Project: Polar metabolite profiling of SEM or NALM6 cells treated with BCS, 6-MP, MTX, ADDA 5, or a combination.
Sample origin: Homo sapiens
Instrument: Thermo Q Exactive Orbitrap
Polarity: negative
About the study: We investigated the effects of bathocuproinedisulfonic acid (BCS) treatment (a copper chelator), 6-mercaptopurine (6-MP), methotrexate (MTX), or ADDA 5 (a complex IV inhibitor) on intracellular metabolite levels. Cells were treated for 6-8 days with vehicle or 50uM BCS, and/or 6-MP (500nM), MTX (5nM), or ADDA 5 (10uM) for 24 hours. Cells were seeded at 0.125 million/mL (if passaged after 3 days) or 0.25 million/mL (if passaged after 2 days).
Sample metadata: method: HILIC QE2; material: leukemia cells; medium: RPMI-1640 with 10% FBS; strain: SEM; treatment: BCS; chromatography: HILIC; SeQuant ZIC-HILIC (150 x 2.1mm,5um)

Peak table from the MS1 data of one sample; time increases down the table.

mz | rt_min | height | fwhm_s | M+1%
143.109 | 7.32 | 3.4e5 | 27 | -
150.068 | 7.32 | 3.1e5 | 10 | -
142.024 | 7.32 | 3.1e5 | 6 | -
373.022 | 7.32 | 3.0e5 | 11 | -
215.068 | 7.32 | 3.0e5 | 6 | -
183.031 | 7.32 | 2.9e5 | 6 | -
126.021 | 7.32 | 2.9e5 | 7 | -
206.031 | 7.32 | 2.8e5 | 6 | -
350.976 | 7.32 | 2.6e5 | 13 | -
189.041 | 7.32 | 2.5e5 | 6 | -
246.062 | 7.32 | 2.4e5 | 10 | -
183.042 | 7.32 | 2.2e5 | 6 | -
429.079 | 7.32 | 2.2e5 | 9 | -
163.052 | 7.32 | 2.2e5 | 6 | -
504.081 | 7.32 | 2.1e5 | 7 | -
225.052 | 7.32 | 2.1e5 | 6 | -
147.058 | 7.32 | 2.0e5 | 6 | -
170.047 | 7.32 | 1.9e5 | 6 | -
118.052 | 7.32 | 1.9e5 | 7 | -
246.043 | 7.32 | 1.9e5 | 9 | -
229.036 | 7.32 | 1.9e5 | 10 | -
189.053 | 7.32 | 1.7e5 | 6 | -
447.059 | 7.32 | 1.7e5 | 13 | -
383.968 | 7.32 | 1.7e5 | 16 | -
185.970 | 7.32 | 1.7e5 | 6 | -
127.041 | 7.32 | 1.7e5 | 6 | -
317.052 | 7.34 | 3.0e5 | 11 | -
298.003 | 7.34 | 9.0e5 | 9 | 11
361.022 | 7.34 | 8.7e5 | 7 | 11
409.044 | 7.34 | 6.3e5 | 9 | -
485.079 | 7.34 | 4.9e5 | 9 | -
360.026 | 7.34 | 2.3e5 | 6 | -
245.078 | 7.34 | 2.1e5 | 13 | -
406.993 | 7.39 | 2.8e5 | 7 | 16
315.017 | 7.39 | 2.7e5 | 6 | -
275.997 | 7.41 | 2.0e6 | 12 | 10
278.013 | 7.41 | 1.8e6 | 6 | 10
322.003 | 7.41 | 1.1e6 | 15 | 12
303.036 | 7.41 | 6.5e5 | 10 | -
367.006 | 7.41 | 3.4e5 | 14 | 20
381.040 | 7.41 | 2.5e5 | 9 | 21
343.029 | 7.41 | 1.7e5 | 9 | -
228.997 | 7.42 | 1.9e6 | 8 | 11
242.029 | 7.42 | 1.8e6 | 8 | 9
114.057 | 7.42 | 1.8e6 | 6 | -
245.039 | 7.42 | 1.4e6 | 16 | -
152.037 | 7.42 | 6.9e5 | 29 | -
405.029 | 7.42 | 5.5e5 | 11 | 15
319.987 | 7.42 | 4.2e5 | 10 | -
201.089 | 7.42 | 4.0e5 | 7 | -
244.046 | 7.42 | 3.0e5 | 16 | -
127.005 | 7.42 | 2.7e5 | 7 | -
120.071 | 7.42 | 2.6e5 | 6 | -
164.990 | 7.42 | 2.6e5 | 31 | -
266.060 | 7.42 | 2.4e5 | 8 | -
183.078 | 7.42 | 2.3e5 | 9 | -
514.030 | 7.42 | 2.2e5 | 13 | 18
425.003 | 7.42 | 2.1e5 | 6 | -
245.999 | 7.42 | 2.0e5 | 6 | -
182.047 | 7.42 | 2.0e5 | 50 | -
213.041 | 7.42 | 1.8e5 | 7 | -
85.029 | 7.44 | 2.8e6 | 6 | -
99.009 | 7.44 | 2.7e6 | 6 | -
87.009 | 7.44 | 1.4e6 | 4 | -
145.015 | 7.44 | 5.2e5 | 9 | -
126.906 | 7.44 | 4.5e5 | 9 | -
136.042 | 7.44 | 4.3e5 | 18 | -
219.051 | 7.44 | 2.5e5 | 13 | -
114.021 | 7.44 | 1.7e5 | 43 | -
397.041 | 7.47 | 1.5e6 | 6 | 18
265.056 | 7.47 | 1.5e6 | 15 | -
283.264 | 7.47 | 8.5e5 | 6 | -
460.078 | 7.47 | 5.7e5 | 6 | -
263.066 | 7.47 | 4.6e5 | 6 | -
462.078 | 7.47 | 3.7e5 | 16 | -
389.073 | 7.47 | 3.3e5 | 6 | -
385.052 | 7.47 | 3.0e5 | 9 | -
150.068 | 7.47 | 1.8e5 | 7 | -
185.058 | 7.47 | 1.8e5 | 18 | -
130.089 | 7.47 | 1.7e5 | 22 | -
180.068 | 7.49 | 3.0e6 | 15 | 9
186.088 | 7.49 | 3.1e5 | 15 | -
189.091 | 7.49 | 2.9e5 | 13 | -
461.075 | 7.51 | 2.0e6 | 6 | -
304.036 | 7.51 | 1.8e6 | 6 | -
487.095 | 7.51 | 3.9e5 | 15 | 16
294.055 | 7.51 | 1.8e5 | 5 | 26
293.051 | 7.56 | 1.3e6 | 29 | -
297.047 | 7.56 | 1.9e5 | 7 | -
275.013 | 7.58 | 1.2e6 | 4 | -
229.987 | 7.58 | 1.1e6 | 3 | -
586.993 | 7.58 | 1.0e6 | 3 | 20
276.988 | 7.58 | 9.0e5 | 3 | -
260.993 | 7.58 | 8.2e5 | 3 | -
362.993 | 7.58 | 7.2e5 | 3 | -
426.938 | 7.58 | 6.3e5 | 3 | -
366.987 | 7.58 | 5.9e5 | 6 | -
275.980 | 7.58 | 4.3e5 | 3 | -
273.977 | 7.58 | 4.3e5 | 3 | -
303.975 | 7.58 | 4.2e5 | 4 | -
277.037 | 7.58 | 4.1e5 | 11 | -
350.976 | 7.58 | 3.1e5 | 7 | -
301.068 | 7.58 | 2.8e5 | 14 | -
274.057 | 7.58 | 2.6e5 | 28 | -
332.063 | 7.58 | 2.5e5 | 6 | -
261.981 | 7.58 | 2.0e5 | 6 | -
277.944 | 7.58 | 1.8e5 | 6 | -
255.233 | 7.59 | 1.1e6 | 52 | -
151.053 | 7.59 | 4.9e5 | 22 | -
215.020 | 7.59 | 4.8e5 | 29 | -
121.031 | 7.59 | 3.9e5 | 59 | -
107.024 | 7.59 | 3.7e5 | 10 | -
253.002 | 7.59 | 3.6e5 | 7 | -
189.022 | 7.59 | 3.5e5 | 9 | -
139.053 | 7.59 | 2.9e5 | 19 | -
131.017 | 7.59 | 2.0e5 | 15 | -
287.058 | 7.59 | 1.8e5 | 25 | -
375.074 | 7.61 | 2.9e6 | 10 | 15
374.078 | 7.61 | 7.3e5 | 12 | -
475.089 | 7.61 | 2.1e5 | 16 | -
476.086 | 7.61 | 7.8e5 | 19 | 18
531.116 | 7.61 | 4.9e5 | 14 | 25
248.078 | 7.61 | 4.9e5 | 41 | -
407.064 | 7.61 | 4.6e5 | 18 | -
157.124 | 7.61 | 4.6e5 | 62 | -
319.047 | 7.61 | 4.3e5 | 17 | -
453.089 | 7.61 | 3.4e5 | 12 | 20
187.073 | 7.61 | 3.2e5 | 15 | -
121.042 | 7.61 | 3.1e5 | 21 | -
214.037 | 7.61 | 2.5e5 | 16 | -
169.063 | 7.61 | 2.3e5 | 21 | -
428.077 | 7.61 | 2.3e5 | 22 | -
72.993 | 7.61 | 2.1e5 | 13 | -
474.087 | 7.61 | 2.1e5 | 22 | -
563.108 | 7.61 | 2.0e5 | 19 | 21
123.010 | 7.61 | 2.0e5 | 44 | -
115.041 | 7.61 | 1.7e5 | 37 | -
151.997 | 7.61 | 1.7e5 | 6 | -
181.993 | 7.64 | 1.3e6 | 50 | -
167.006 | 7.64 | 1.1e6 | 38 | -
123.016 | 7.64 | 5.7e5 | 40 | -
102.020 | 7.64 | 3.8e5 | 48 | -
105.017 | 7.64 | 2.8e5 | 6 | -
322.047 | 7.64 | 2.5e5 | 18 | -
549.987 | 7.64 | 2.3e5 | 16 | -
436.046 | 7.64 | 2.2e5 | 25 | -
132.032 | 7.64 | 1.9e5 | 34 | -
144.031 | 7.64 | 1.8e5 | 35 | -
232.051 | 7.64 | 1.7e5 | 6 | -
141.021 | 7.66 | 2.2e6 | 26 | 7
320.043 | 7.66 | 1.6e6 | 15 | -
153.021 | 7.66 | 1.6e6 | 25 | -
233.048 | 7.66 | 8.3e5 | 12 | -
323.043 | 7.66 | 7.3e5 | 16 | 11
80.965 | 7.66 | 7.3e5 | 57 | -
138.987 | 7.66 | 5.8e5 | 44 | -
479.085 | 7.66 | 4.6e5 | 21 | 27
127.042 | 7.66 | 1.8e5 | 31 | -
199.037 | 7.66 | 1.8e5 | 16 | -
124.042 | 7.66 | 1.8e5 | 26 | -
303.052 | 7.66 | 1.7e5 | 19 | -
419.065 | 7.68 | 6.2e5 | 12 | 15
437.074 | 7.68 | 1.7e5 | 18 | -
324.066 | 7.69 | 5.7e5 | 23 | -
575.107 | 7.69 | 4.2e5 | 14 | 32
98.025 | 7.69 | 3.4e5 | 43 | -
143.109 | 7.69 | 3.2e5 | 57 | -
110.992 | 7.69 | 2.1e5 | 51 | -
122.026 | 7.69 | 2.0e5 | 50 | -
353.993 | 7.69 | 2.0e5 | 15 | -
207.035 | 7.69 | 1.8e5 | 31 | -
322.059 | 7.69 | 1.8e5 | 16 | -
172.034 | 7.71 | 7.1e5 | 31 | -
183.031 | 7.71 | 5.2e5 | 28 | -
125.026 | 7.71 | 4.9e5 | 37 | -
127.005 | 7.71 | 4.1e5 | 31 | -
124.024 | 7.71 | 1.7e5 | 25 | -
243.051 | 7.73 | 1.4e6 | 24 | 13
286.057 | 7.73 | 4.0e5 | 16 | -
257.031 | 7.73 | 3.0e6 | 13 | 10
304.048 | 7.73 | 6.2e5 | 19 | -
505.064 | 7.73 | 6.0e5 | 18 | -
143.036 | 7.73 | 2.7e5 | 31 | -
425.058 | 7.73 | 2.3e5 | 14 | -
418.068 | 7.73 | 2.1e5 | 13 | -
347.043 | 7.73 | 1.8e5 | 28 | -
213.041 | 7.73 | 1.7e5 | 25 | -
294.083 | 7.75 | 5.0e5 | 18 | -
233.031 | 7.76 | 1.4e6 | 19 | 12
212.076 | 7.76 | 1.0e6 | 63 | -
113.026 | 7.76 | 7.3e5 | 40 | -
177.041 | 7.76 | 3.7e5 | 35 | -
100.040 | 7.76 | 3.3e5 | 44 | -
192.041 | 7.76 | 2.7e5 | 34 | -
225.041 | 7.76 | 2.2e5 | 23 | -
128.000 | 7.76 | 2.2e5 | 44 | -
375.057 | 7.76 | 1.8e5 | 18 | -
200.105 | 7.76 | 1.8e5 | 26 | -
407.047 | 7.76 | 1.7e5 | 22 | -
259.046 | 7.78 | 1.6e6 | 22 | 10
291.008 | 7.78 | 3.3e5 | 22 | 9
201.041 | 7.78 | 1.3e6 | 37 | 9
189.053 | 7.78 | 5.2e5 | 35 | -
486.111 | 7.78 | 3.3e5 | 15 | -
74.025 | 7.78 | 2.8e5 | 43 | -
115.078 | 7.78 | 2.2e5 | 43 | -
404.045 | 7.78 | 2.0e5 | 28 | -
216.052 | 7.78 | 1.9e5 | 32 | -
155.036 | 7.78 | 1.8e5 | 31 | -
162.042 | 7.81 | 1.3e6 | 40 | -
406.044 | 7.81 | 1.1e6 | 25 | -
405.048 | 7.81 | 2.7e5 | 33 | -
126.021 | 7.81 | 2.2e5 | 40 | -
224.003 | 7.81 | 1.9e5 | 13 | -
206.031 | 7.83 | 2.8e6 | 34 | -
87.009 | 7.83 | 2.1e6 | 34 | -
99.009 | 7.83 | 1.3e6 | 43 | -
192.052 | 7.83 | 1.1e6 | 21 | -
118.016 | 7.83 | 1.0e6 | 37 | -
305.051 | 7.83 | 8.8e5 | 29 | -
119.036 | 7.83 | 8.3e5 | 34 | -
168.014 | 7.83 | 6.9e5 | 60 | -
381.079 | 7.83 | 4.6e5 | 24 | -
331.048 | 7.83 | 4.5e5 | 25 | -
229.036 | 7.83 | 4.0e5 | 19 | -
405.060 | 7.83 | 3.5e5 | 14 | -
401.057 | 7.83 | 3.2e5 | 28 | -
408.047 | 7.83 | 3.1e5 | 19 | -
523.075 | 7.83 | 3.1e5 | 19 | -
110.026 | 7.83 | 3.0e5 | 56 | -
170.011 | 7.83 | 2.1e5 | 28 | -
342.045 | 7.83 | 1.7e5 | 25 | -
409.043 | 7.85 | 9.3e5 | 22 | 14
422.004 | 7.85 | 3.1e5 | 23 | -
424.054 | 7.85 | 3.0e5 | 21 | -
503.084 | 7.85 | 1.7e5 | 18 | -
390.049 | 7.86 | 1.4e6 | 19 | -
272.089 | 7.86 | 5.0e5 | 26 | -
377.073 | 7.86 | 4.8e5 | 15 | 18
217.036 | 7.86 | 3.7e5 | 32 | -
485.126 | 7.86 | 3.4e5 | 15 | 22
364.052 | 7.86 | 3.1e5 | 22 | -
91.022 | 7.86 | 2.6e5 | 46 | -
251.997 | 7.86 | 2.1e5 | 12 | -
332.063 | 7.86 | 1.8e5 | 21 | -
398.058 | 7.88 | 3.3e5 | 28 | -
228.052 | 7.88 | 1.7e5 | 24 | -
382.063 | 7.88 | 5.5e5 | 19 | -
159.031 | 7.88 | 5.2e5 | 29 | -
330.046 | 7.88 | 4.8e5 | 19 | -
504.081 | 7.88 | 3.9e5 | 18 | 17
389.053 | 7.88 | 3.6e5 | 20 | -
325.998 | 7.88 | 2.6e5 | 16 | -
218.031 | 7.88 | 2.6e5 | 40 | -
189.005 | 7.88 | 2.3e5 | 37 | -
350.073 | 7.88 | 2.3e5 | 22 | -
249.043 | 7.88 | 2.2e5 | 25 | -
130.011 | 7.88 | 2.2e5 | 24 | -
616.088 | 7.88 | 1.8e5 | 19 | 15
165.020 | 7.88 | 1.7e5 | 28 | -
403.061 | 7.91 | 1.5e6 | 22 | 20
262.057 | 7.91 | 1.0e6 | 21 | -
234.062 | 7.91 | 5.8e5 | 22 | -
408.060 | 7.91 | 5.0e5 | 16 | 14
151.998 | 7.91 | 3.9e5 | 24 | -
431.077 | 7.91 | 3.6e5 | 25 | -
183.042 | 7.91 | 2.7e5 | 25 | -
130.020 | 7.91 | 2.2e5 | 15 | -
164.057 | 7.91 | 2.1e5 | 16 | -
391.052 | 7.91 | 1.9e5 | 19 | -
81.046 | 7.91 | 1.7e5 | 50 | -
334.058 | 7.93 | 2.6e5 | 15 | -
427.054 | 7.93 | 1.7e5 | 21 | -
86.025 | 7.93 | 7.5e5 | 47 | -
71.014 | 7.93 | 5.2e5 | 35 | -
364.069 | 7.93 | 2.5e5 | 11 | -
403.033 | 7.93 | 2.1e5 | 20 | -
135.031 | 7.96 | 2.8e6 | 13 | -
94.981 | 7.96 | 2.1e6 | 31 | -
357.094 | 7.96 | 4.7e5 | 18 | -
185.988 | 7.96 | 2.8e5 | 38 | -
219.176 | 7.96 | 2.6e5 | 47 | -
232.047 | 7.96 | 2.4e5 | 25 | -
140.037 | 7.96 | 2.4e5 | 53 | -
131.036 | 7.96 | 2.0e5 | 26 | -
495.080 | 7.98 | 1.8e5 | 15 | -
361.058 | 7.98 | 4.5e5 | 11 | -
287.052 | 7.98 | 4.3e5 | 19 | 16
199.171 | 7.98 | 2.0e5 | 41 | -
171.140 | 7.98 | 1.7e5 | 41 | -
393.049 | 8.00 | 1.9e5 | 13 | -
378.049 | 8.00 | 1.6e6 | 12 | 12
477.069 | 8.00 | 6.6e5 | 12 | 20
433.080 | 8.00 | 6.3e5 | 13 | 10
336.074 | 8.00 | 5.1e5 | 8 | 23
375.038 | 8.00 | 5.0e5 | 12 | -
377.053 | 8.00 | 4.3e5 | 13 | -
328.068 | 8.00 | 3.4e5 | 19 | -
132.020 | 8.00 | 3.0e5 | 25 | -
148.035 | 8.00 | 2.6e5 | 43 | -
270.008 | 8.00 | 2.6e5 | 12 | -
247.094 | 8.00 | 2.5e5 | 10 | -
319.068 | 8.00 | 2.1e5 | 19 | -
318.064 | 8.00 | 2.0e5 | 12 | -
432.082 | 8.00 | 1.9e5 | 12 | -
242.177 | 8.00 | 1.9e5 | 40 | -
362.054 | 8.02 | 1.7e6 | 11 | 13
362.042 | 8.02 | 1.6e6 | 12 | -
277.037 | 8.02 | 1.4e6 | 12 | 9
380.065 | 8.02 | 8.0e5 | 12 | 9
276.041 | 8.02 | 3.7e5 | 11 | -
403.556 | 8.02 | 3.6e5 | 13 | -
379.033 | 8.02 | 1.7e5 | 11 | -
381.048 | 8.03 | 2.8e6 | 13 | 11
327.047 | 8.03 | 1.9e6 | 10 | 16
153.068 | 8.03 | 1.3e6 | 10 | 9
346.078 | 8.03 | 1.1e6 | 19 | -
255.062 | 8.03 | 6.5e5 | 9 | 13
465.069 | 8.03 | 3.1e5 | 12 | -
397.008 | 8.03 | 3.0e5 | 13 | 11
542.045 | 8.03 | 2.2e5 | 7 | -
523.132 | 8.03 | 2.1e5 | 13 | -
243.062 | 8.03 | 2.1e5 | 21 | -
476.072 | 8.05 | 1.8e5 | 9 | -
123.058 | 8.05 | 1.1e6 | 13 | -
376.050 | 8.05 | 5.2e5 | 16 | -
121.042 | 8.05 | 4.4e5 | 23 | -
379.068 | 8.05 | 2.7e5 | 10 | -
204.052 | 8.05 | 2.4e5 | 29 | -
163.018 | 8.05 | 2.1e5 | 6 | -
284.268 | 8.05 | 1.8e5 | 50 | -
449.075 | 8.05 | 1.8e5 | 25 | -
152.060 | 8.05 | 1.8e5 | 10 | -
345.027 | 8.05 | 1.7e5 | 14 | -
222.062 | 8.07 | 5.6e5 | 11 | -
320.063 | 8.08 | 2.2e6 | 14 | 14
229.959 | 8.08 | 7.3e5 | 16 | 4
455.040 | 8.08 | 5.4e5 | 21 | 24
808.122 | 8.08 | 3.0e5 | 15 | -
111.021 | 8.08 | 2.9e5 | 18 | -
170.047 | 8.08 | 2.7e5 | 40 | -
189.022 | 8.08 | 2.4e5 | 16 | -
415.100 | 8.08 | 2.0e5 | 17 | -
402.991 | 8.10 | 6.4e5 | 10 | 15
247.063 | 8.10 | 3.0e5 | 13 | -
164.039 | 8.10 | 2.1e5 | 10 | -
315.034 | 8.10 | 1.9e5 | 13 | -
231.032 | 8.10 | 1.7e5 | 13 | -
367.069 | 8.13 | 7.8e5 | 8 | -
290.057 | 8.13 | 4.1e5 | 13 | -
275.002 | 8.13 | 2.9e5 | 19 | -
366.073 | 8.13 | 2.2e5 | 10 | -
401.066 | 8.13 | 2.0e5 | 6 | -
156.031 | 8.13 | 1.9e5 | 44 | -
373.070 | 8.15 | 2.1e6 | 8 | 11
291.053 | 8.15 | 1.4e6 | 13 | 11
446.991 | 8.15 | 5.1e5 | 15 | 19
372.073 | 8.15 | 5.1e5 | 7 | -
162.970 | 8.15 | 3.1e5 | 9 | -
212.057 | 8.15 | 2.7e5 | 48 | -
264.072 | 8.15 | 2.1e5 | 9 | -
351.002 | 8.15 | 1.9e5 | 25 | -
185.113 | 8.15 | 1.9e5 | 40 | -
263.077 | 8.15 | 1.8e5 | 27 | -
413.084 | 8.15 | 1.8e5 | 13 | -
195.052 | 8.18 | 2.1e6 | 16 | -
94.981 | 8.18 | 2.1e6 | 28 | -
133.016 | 8.18 | 2.0e6 | 34 | -
369.013 | 8.18 | 1.8e6 | 18 | 14
109.042 | 8.18 | 1.1e6 | 12 | -
163.018 | 8.18 | 7.3e5 | 12 | -
157.063 | 8.18 | 7.3e5 | 12 | -
246.062 | 8.18 | 6.8e5 | 11 | -
393.079 | 8.18 | 5.3e5 | 9 | -
219.051 | 8.18 | 4.6e5 | 13 | -
166.055 | 8.18 | 4.1e5 | 45 | -
305.024 | 8.18 | 3.5e5 | 11 | -
375.085 | 8.18 | 2.8e5 | 8 | -
387.066 | 8.18 | 2.2e5 | 9 | -
122.992 | 8.18 | 2.0e5 | 51 | -
328.014 | 8.18 | 2.0e5 | 9 | -
353.009 | 8.19 | 1.1e6 | 13 | 24
365.084 | 8.20 | 1.3e6 | 11 | 18
71.014 | 8.20 | 1.0e6 | 9 | -
345.075 | 8.20 | 7.3e5 | 7 | -
293.069 | 8.20 | 5.5e5 | 9 | -
262.018 | 8.20 | 5.0e5 | 12 | -
163.080 | 8.20 | 4.4e5 | 15 | -
428.095 | 8.20 | 4.1e5 | 19 | -
153.032 | 8.20 | 3.4e5 | 12 | -
124.989 | 8.20 | 2.2e5 | 18 | -
202.050 | 8.20 | 2.1e5 | 9 | -
163.014 | 8.20 | 1.9e5 | 6 | -
250.984 | 8.20 | 1.7e5 | 16 | -
349.014 | 8.22 | 3.7e5 | 12 | 12
258.023 | 8.22 | 3.4e5 | 12 | -
339.064 | 8.22 | 2.5e5 | 9 | -
336.062 | 8.22 | 2.7e6 | 13 | -
76.970 | 8.22 | 2.9e5 | 46 | -
181.073 | 8.22 | 2.7e5 | 12 | -
